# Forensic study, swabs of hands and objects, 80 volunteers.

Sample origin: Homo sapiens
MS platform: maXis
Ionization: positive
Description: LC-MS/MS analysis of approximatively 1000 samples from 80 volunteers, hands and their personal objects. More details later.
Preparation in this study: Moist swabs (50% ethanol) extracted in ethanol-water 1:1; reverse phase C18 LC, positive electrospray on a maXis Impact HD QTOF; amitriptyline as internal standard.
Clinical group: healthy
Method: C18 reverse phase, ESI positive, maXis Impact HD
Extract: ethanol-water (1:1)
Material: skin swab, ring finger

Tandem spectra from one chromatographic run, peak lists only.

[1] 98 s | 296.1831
m/z (Th),rel. int.
183.1033,100
186.9628,38
277.2257,37
137.0939,36
210.9971,33
181.9627,31
217.0723,29
269.9494,29
149.1316,28
285.3203,28
107.0876,27
239.0961,27
120.0819,26
161.0974,25

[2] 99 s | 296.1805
m/z (Th),rel. int.
183.0977,100
275.0918,54
275.2699,48
279.2486,46
127.1113,45
195.1229,43
210.9886,43
274.0575,43
221.1183,41
156.9911,40
83.0478,39
267.0668,38
235.9559,36
265.0693,34

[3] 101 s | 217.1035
m/z (Th),rel. int.
200.1361,100
167.0401,95
183.1014,89
95.0521,86
183.0208,85
205.0138,85
111.0212,80
199.0913,80
195.0505,75
163.1399,68
184.1062,68
191.1556,63
202.0951,58

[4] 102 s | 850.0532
m/z (Th),rel. int.
807.9796,100
850.0448,53
808.9955,48
285.1386,44
466.4795,44
299.9274,42
279.0753,38
560.0718,38
247.9292,38
451.9471,37
571.0584,36
532.0583,35
582.5499,35
273.1396,34

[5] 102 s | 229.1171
m/z (Th),rel. int.
229.1141,100
120.0273,71
101.9422,69
183.0797,58
199.0800,56
209.0551,56
186.1127,55
212.1360,55
118.0882,50
128.0766,50
128.0181,48
186.9952,48
218.9505,47
183.1120,45

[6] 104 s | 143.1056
m/z (Th),rel. int.
125.9870,100
84.9742,97
97.0990,84
133.0438,76
122.0216,72
125.1003,72
98.0639,68
83.0186,56
118.9646,54

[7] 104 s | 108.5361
m/z (Th),rel. int.
98.5116,100
99.0091,54
98.0166,45
96.0059,44
97.5115,32

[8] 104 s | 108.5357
m/z (Th),rel. int.
98.5100,100
77.9966,84
93.5905,67
108.5384,58

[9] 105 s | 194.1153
m/z (Th),rel. int.
194.1174,100
136.0658,85
97.9951,58
186.1154,52
136.0819,51
176.9826,46
190.9850,45
113.9452,41
135.0532,34
136.0733,32
176.0635,30
138.0684,27
143.1027,27
165.9984,23

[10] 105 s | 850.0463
m/z (Th),rel. int.
808.0074,100
497.4478,71
476.0900,57
456.3594,50
620.8921,49
617.9780,48
613.4153,46
808.8696,46
822.0222,41
429.9606,40
323.1546,39
333.3541,39
469.9766,39
626.0941,39

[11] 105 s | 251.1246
m/z (Th),rel. int.
251.1269,100
132.9729,56
201.0734,50
133.9719,47
109.0983,45
175.1099,43
235.0463,43
215.1783,41
233.1606,41
217.0984,40
191.0180,38
183.0125,37
193.0869,36
233.0756,36

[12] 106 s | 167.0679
m/z (Th),rel. int.
143.9942,100
84.9606,60
157.0358,45
167.0695,40
116.9741,37
131.0658,36
126.0310,33
95.0889,32
162.0098,32
133.0486,28
98.9539,27
105.0342,26
125.9752,25
151.0726,25
